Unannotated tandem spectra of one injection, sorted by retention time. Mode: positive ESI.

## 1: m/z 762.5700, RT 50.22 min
621.481(0.28)|599.499(0.07)
187.080(0.07)|186.076(0.37)
185.076(0.36)|184.072(1.00)
164.007(0.13)|120.965(0.07)

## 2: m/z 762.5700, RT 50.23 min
719.491(0.97)|639.590(0.08)
621.540(1.00)|186.980(0.04)
186.009(0.19)|184.993(0.21)
184.024(0.55)

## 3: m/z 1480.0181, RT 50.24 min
1462.206(0.04)|1421.169(0.20)
942.841(0.08)|905.753(0.06)
904.759(0.07)|774.681(0.23)
773.700(0.07)|772.712(0.05)
761.504(0.04)|760.725(0.41)
759.666(1.00)|758.642(0.62)
748.730(0.23)|736.853(0.07)
735.617(0.09)|734.745(0.04)
732.669(0.16)|722.625(0.26)
721.705(0.85)|720.589(0.48)
599.635(0.05)

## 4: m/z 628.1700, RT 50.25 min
239.074(0.42)|238.078(0.27)
237.078(1.00)

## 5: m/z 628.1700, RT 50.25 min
610.975(0.11)|579.183(0.05)
342.309(0.08)|341.296(0.39)
313.074(0.15)|312.091(0.06)
311.080(0.16)|239.027(0.58)
238.040(0.35)|237.049(1.00)

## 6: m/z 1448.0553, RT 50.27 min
1430.173(0.14)|1390.050(0.07)
1389.152(0.37)|1377.921(0.11)
1008.070(0.08)|952.727(0.10)
941.663(0.11)|830.479(0.04)
798.749(0.05)|796.625(0.04)
782.906(0.19)|773.790(0.05)
772.793(0.11)|762.807(0.05)
760.616(0.07)|759.470(0.04)
758.724(0.82)|748.497(0.12)
734.716(0.05)|732.631(0.16)
716.679(0.22)|715.755(0.12)
704.602(0.09)|701.534(0.08)
691.300(0.05)|690.597(1.00)
689.612(0.11)|688.711(0.04)
666.612(0.10)|664.937(0.09)
512.350(0.06)

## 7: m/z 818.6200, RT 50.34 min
801.822(0.04)|800.639(0.41)
799.813(0.05)|760.631(0.62)
759.582(0.27)|758.753(0.20)
755.334(0.08)|747.808(0.05)
741.134(0.14)|720.637(0.04)
677.624(1.00)|676.708(0.11)
675.661(0.04)|649.596(0.12)
635.614(0.05)|633.737(0.73)
632.978(0.06)|631.675(0.04)
519.235(0.06)|503.138(0.23)
445.151(0.09)|429.065(0.13)
371.116(0.12)|355.115(0.06)
281.093(0.08)|184.024(0.42)

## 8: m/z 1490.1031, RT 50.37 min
1431.227(0.05)|941.656(0.05)
915.787(0.05)|772.695(0.15)
758.639(1.00)|746.673(0.14)
732.617(0.94)

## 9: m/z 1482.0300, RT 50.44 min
1464.327(0.29)|1423.603(0.34)
1390.134(0.15)|1326.139(0.10)
945.202(0.18)|941.527(0.12)
933.669(0.10)|906.635(0.33)
885.786(0.16)|883.690(0.52)
873.685(0.11)|789.610(0.10)
780.638(0.11)|777.977(0.10)
776.677(0.23)|775.788(0.24)
772.652(0.22)|762.735(0.27)
761.453(1.00)|759.684(0.60)
758.817(0.69)|749.755(0.43)
748.690(0.48)|740.687(0.12)
737.317(0.09)|736.648(0.10)
733.839(0.09)|732.661(0.31)
724.732(0.25)|723.817(0.23)
722.729(0.27)|721.606(0.88)
720.594(0.37)|708.514(0.27)
678.874(0.12)|601.626(0.13)

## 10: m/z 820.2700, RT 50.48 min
802.656(0.29)|801.692(0.22)
761.610(0.31)|760.693(0.21)
758.605(0.06)|757.322(0.60)
743.343(0.75)|742.551(0.28)
679.623(0.08)|637.622(0.11)
636.045(0.10)|634.684(0.08)
521.210(0.20)|520.292(0.08)
505.152(1.00)|504.278(0.38)
503.281(0.39)|447.154(0.23)
446.150(0.20)|445.267(0.16)
431.180(0.34)|430.137(0.20)
429.151(0.28)|373.151(0.20)
372.199(0.12)|371.342(0.18)
357.156(0.19)|356.119(0.08)
355.149(0.22)|342.040(0.07)
341.136(0.09)|283.148(0.19)
282.104(0.16)|281.140(0.46)
184.940(0.08)|184.024(0.83)

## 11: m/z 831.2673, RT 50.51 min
772.492(0.06)|771.488(0.11)
648.501(0.43)|647.496(1.00)
626.518(0.06)|625.514(0.16)
339.288(0.07)|184.072(0.47)
146.981(0.70)

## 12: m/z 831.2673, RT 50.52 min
772.550(0.51)|771.599(1.00)
770.935(0.05)|648.611(0.09)
647.583(0.14)

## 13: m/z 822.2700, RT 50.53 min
804.669(0.29)|803.802(0.19)
763.576(0.23)|762.597(0.46)
761.743(0.11)|759.253(0.34)
745.246(0.45)|744.624(0.08)
639.618(0.09)|638.608(0.14)
637.663(0.21)|625.612(0.09)
605.751(0.33)|523.198(0.07)
520.998(0.07)|507.241(0.33)
506.156(0.20)|505.214(0.32)
503.064(0.08)|478.534(0.08)
447.156(0.16)|433.181(0.10)
432.190(0.17)|431.153(0.26)
430.207(0.09)|429.069(0.07)
374.090(0.06)|373.126(0.16)
357.171(0.15)|356.169(0.06)
355.167(0.07)|283.092(0.13)
281.186(0.15)|198.137(0.07)
185.028(0.18)|184.007(1.00)

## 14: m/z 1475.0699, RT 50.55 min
1457.231(0.05)|941.813(1.00)
900.724(0.04)|861.804(0.04)
772.783(0.15)|758.660(0.91)
743.602(0.07)|732.676(0.04)
717.653(0.65)|716.859(0.06)

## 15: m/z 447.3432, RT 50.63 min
431.092(0.12)|307.178(0.31)
289.108(1.00)|149.005(0.04)
141.077(0.65)|99.091(0.16)
85.115(0.16)

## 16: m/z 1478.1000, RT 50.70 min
1419.235(0.05)|941.691(0.06)
903.725(0.04)|772.684(0.16)
758.629(1.00)|734.625(0.14)
720.625(0.91)

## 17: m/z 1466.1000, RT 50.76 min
1407.220(0.12)|942.825(0.05)
916.807(0.07)|890.691(0.04)
774.688(0.06)|773.701(0.09)
772.707(0.08)|760.672(0.47)
759.694(0.74)|758.688(0.38)
748.642(0.10)|747.730(0.15)
746.654(0.09)|734.668(0.76)
733.653(1.00)|732.650(0.70)
722.705(0.05)|721.742(0.10)
720.689(0.06)|708.655(0.34)
707.659(0.62)|706.651(0.39)

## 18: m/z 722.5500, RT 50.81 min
186.076(0.10)|185.076(0.23)
184.072(1.00)|146.981(0.06)
124.999(0.05)

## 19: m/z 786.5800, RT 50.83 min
743.526(0.11)|645.582(0.10)
186.018(0.08)|185.001(0.25)
184.009(1.00)

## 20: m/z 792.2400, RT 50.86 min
757.189(0.06)|743.124(0.16)
651.583(1.00)|650.560(0.33)
649.542(0.05)|607.619(0.10)
606.613(0.11)|505.132(0.10)
184.029(0.23)

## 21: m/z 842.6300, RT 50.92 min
784.705(0.18)|783.642(0.04)
701.620(0.27)|657.672(1.00)
656.697(0.15)|655.717(0.09)
184.096(0.08)

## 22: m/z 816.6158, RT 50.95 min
758.605(1.00)|675.590(0.89)
631.593(0.34)|183.996(0.05)

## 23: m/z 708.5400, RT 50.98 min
186.077(0.12)|185.076(0.26)
184.072(1.00)

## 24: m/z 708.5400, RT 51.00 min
690.494(0.04)|663.567(0.05)
186.016(0.14)|185.003(0.33)
184.016(1.00)

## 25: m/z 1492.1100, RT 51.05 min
1433.190(0.12)|943.793(0.05)
942.794(0.05)|916.823(0.05)
774.647(0.08)|773.644(0.19)
772.622(0.10)|760.661(0.63)
759.663(1.00)|758.658(0.67)
748.649(0.09)|747.728(0.11)
746.642(0.10)|734.632(0.66)
733.675(0.93)|732.662(0.67)

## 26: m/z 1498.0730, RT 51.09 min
1439.259(0.33)|1437.646(0.08)
1375.017(0.25)|1297.082(0.09)
1234.059(0.12)|1119.526(0.50)
991.874(0.12)|990.979(0.10)
908.805(0.08)|894.583(0.07)
890.806(0.16)|822.696(0.21)
808.785(0.78)|804.876(0.09)
803.046(0.07)|792.841(0.58)
791.704(1.00)|790.604(0.63)
778.710(0.22)|766.712(0.14)
765.684(0.12)|758.890(0.09)
751.291(0.11)|746.781(0.10)
739.677(0.14)|732.725(0.13)
720.699(0.09)|716.626(0.09)
714.693(0.12)|709.544(0.14)
708.735(0.14)|707.754(0.86)
706.782(0.54)|690.610(0.15)
479.453(0.08)|450.483(0.17)

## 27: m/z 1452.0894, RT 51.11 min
1393.136(0.07)|915.785(0.07)
903.676(0.06)|746.625(0.14)
734.594(0.15)|732.613(1.00)
720.621(0.97)

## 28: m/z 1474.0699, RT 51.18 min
1456.219(0.08)|1415.211(0.12)
967.847(0.06)|923.674(0.05)
915.796(0.07)|869.926(0.05)
798.648(0.13)|789.770(0.07)
785.587(0.08)|784.698(0.92)
782.656(0.05)|758.461(0.06)
754.636(0.86)|753.649(0.08)
746.809(0.12)|742.737(0.35)
734.723(0.10)|732.716(0.09)
716.667(0.22)|704.780(0.14)
696.518(0.07)|695.558(0.04)
691.479(0.05)|690.692(1.00)
571.665(0.16)

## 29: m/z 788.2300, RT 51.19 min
745.472(0.04)|647.496(0.16)
186.076(0.21)|185.076(0.31)
184.072(1.00)|164.007(0.07)

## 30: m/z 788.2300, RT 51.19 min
770.626(0.05)|745.569(0.89)
744.683(0.09)|728.645(0.08)
665.613(0.07)|647.592(1.00)
603.639(0.19)|371.162(0.06)
355.034(0.04)|186.077(0.22)
185.094(0.28)|184.072(0.85)

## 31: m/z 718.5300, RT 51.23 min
578.328(0.04)|577.592(1.00)
576.655(0.16)|575.649(0.10)
549.584(0.08)|184.028(0.08)

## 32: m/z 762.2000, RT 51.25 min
719.538(0.22)|621.555(0.26)
373.148(0.09)|372.088(0.05)
371.207(0.09)|357.151(0.06)
355.130(0.07)|186.959(0.05)
186.010(0.25)|185.008(0.38)
184.009(1.00)

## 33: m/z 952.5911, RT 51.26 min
935.558(0.15)|934.797(0.44)
916.679(0.21)|907.321(0.32)
892.839(0.18)|889.435(0.55)
888.512(0.12)|855.053(0.21)
812.913(0.11)|808.751(0.24)
806.784(0.26)|766.481(0.12)
750.692(0.16)|732.695(0.15)
712.554(0.15)|688.367(0.12)
680.795(0.15)|669.476(0.14)
662.608(0.11)|659.721(0.11)
651.512(0.12)|647.545(0.12)
607.505(0.46)|552.365(0.15)
503.239(0.32)|445.284(0.45)
429.107(0.81)|406.454(0.16)
371.063(0.85)|359.146(0.12)
356.247(0.11)|355.114(1.00)
340.987(0.29)|281.105(0.17)
267.062(0.18)|248.804(0.13)

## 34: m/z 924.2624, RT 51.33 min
907.667(0.04)|906.829(0.27)
906.179(0.12)|889.314(1.00)
888.617(0.14)|887.900(0.05)
878.992(0.08)|873.513(0.05)
864.722(0.14)|787.021(0.05)
745.924(0.04)|651.261(0.06)
577.248(0.06)|564.933(0.07)
540.592(0.05)|504.443(0.11)
503.305(0.12)|429.082(0.41)
371.153(0.10)|355.164(0.34)
341.097(0.08)|300.056(0.04)
286.256(0.06)|281.038(0.12)
223.118(0.05)

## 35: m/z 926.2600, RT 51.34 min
908.808(0.07)|907.963(0.07)
891.400(1.00)|890.747(0.34)
889.571(0.09)|881.693(0.04)
881.005(0.05)|828.807(0.06)
810.487(0.06)|780.810(0.06)
660.561(0.04)|653.344(0.09)
600.759(0.04)|526.541(0.05)
521.297(0.05)|505.345(0.19)
494.077(0.06)|463.210(0.06)
447.118(0.06)|431.259(0.22)
430.135(0.22)|429.140(0.36)
372.085(0.07)|356.254(0.07)
355.111(0.20)|341.112(0.07)
338.182(0.04)|325.029(0.08)
281.225(0.07)

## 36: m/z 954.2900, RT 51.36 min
937.065(0.08)|891.307(0.34)
890.508(0.11)|875.210(0.07)
792.794(0.12)|771.746(0.09)
770.910(0.14)|751.467(0.11)
672.466(0.07)|666.970(0.12)
630.648(0.08)|612.682(0.53)
585.746(0.06)|579.188(0.13)
504.677(0.12)|503.126(0.08)
447.122(0.21)|446.211(0.30)
445.129(0.23)|431.147(1.00)
430.191(0.43)|429.131(0.74)
391.214(0.09)|372.186(0.44)
371.141(0.30)|357.856(0.12)
357.041(0.44)|356.203(0.16)
355.248(0.55)|343.285(0.07)
342.045(0.24)|341.202(0.40)
327.061(0.09)|282.173(0.12)
281.057(0.56)|267.150(0.20)

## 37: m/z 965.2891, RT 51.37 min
947.902(1.00)|933.855(0.33)
922.130(0.23)|920.992(0.15)
905.824(0.44)|899.626(0.21)
893.949(0.14)|883.882(0.20)
878.814(0.11)|865.951(0.11)
859.845(0.26)|832.900(0.24)
806.696(0.18)|782.693(0.71)
764.035(0.24)|748.587(0.15)
743.599(0.18)|727.253(0.23)
719.805(0.16)|713.693(0.18)
705.664(0.31)|704.706(0.10)
681.433(0.11)|646.507(0.15)
616.288(0.13)|601.691(0.46)
580.925(0.13)|545.614(0.10)
524.918(0.12)|520.204(0.13)
513.661(0.20)|345.222(0.12)
343.028(0.18)|342.281(0.18)
311.148(0.15)|198.002(0.09)

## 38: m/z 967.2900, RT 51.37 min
930.807(0.08)|924.572(0.05)
908.793(0.05)|907.651(0.07)
879.709(0.06)|854.786(0.05)
808.698(0.06)|786.954(0.04)
784.710(1.00)|726.725(0.04)
517.342(0.06)|342.818(0.06)
334.205(0.04)

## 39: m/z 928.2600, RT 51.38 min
910.939(0.13)|894.129(0.17)
893.213(1.00)|890.163(0.09)
884.639(0.07)|868.763(0.17)
844.541(0.13)|817.949(0.07)
804.840(0.11)|766.937(0.09)
743.505(0.08)|700.836(0.18)
661.326(0.07)|651.738(0.27)
647.483(0.09)|645.783(0.13)
586.873(0.09)|580.760(0.09)
553.610(0.09)|505.308(0.09)
504.185(0.09)|481.454(0.11)
448.087(0.10)|435.423(0.08)
432.111(0.12)|431.164(0.21)
430.208(0.13)|403.047(0.12)
373.172(0.15)|371.093(0.07)
357.080(0.19)|355.119(0.20)
345.026(0.07)|287.088(0.13)
281.036(0.10)|264.196(0.15)

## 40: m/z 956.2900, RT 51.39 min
938.728(0.17)|893.259(1.00)
802.682(0.15)|793.639(0.13)
758.781(0.14)|654.236(0.12)
631.772(0.58)|614.597(0.25)
613.723(0.38)|612.764(0.11)
521.317(0.10)|507.241(0.16)
502.261(0.13)|448.093(0.25)
447.273(0.32)|446.141(0.16)
434.417(0.10)|433.041(0.40)
432.121(0.36)|431.138(0.82)
430.138(0.70)|429.075(0.41)
373.138(0.19)|372.147(0.33)
362.125(0.10)|359.247(0.13)
358.103(0.24)|357.124(0.58)
356.101(0.27)|355.090(0.25)
343.107(0.15)|299.189(0.17)
282.016(0.10)|269.013(0.21)
267.860(0.15)|264.218(0.27)

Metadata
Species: Mus musculus
Instrument: LTQ Orbitrap Velos
Method: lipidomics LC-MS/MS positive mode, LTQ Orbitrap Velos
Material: lung
Time: 7 days
Study: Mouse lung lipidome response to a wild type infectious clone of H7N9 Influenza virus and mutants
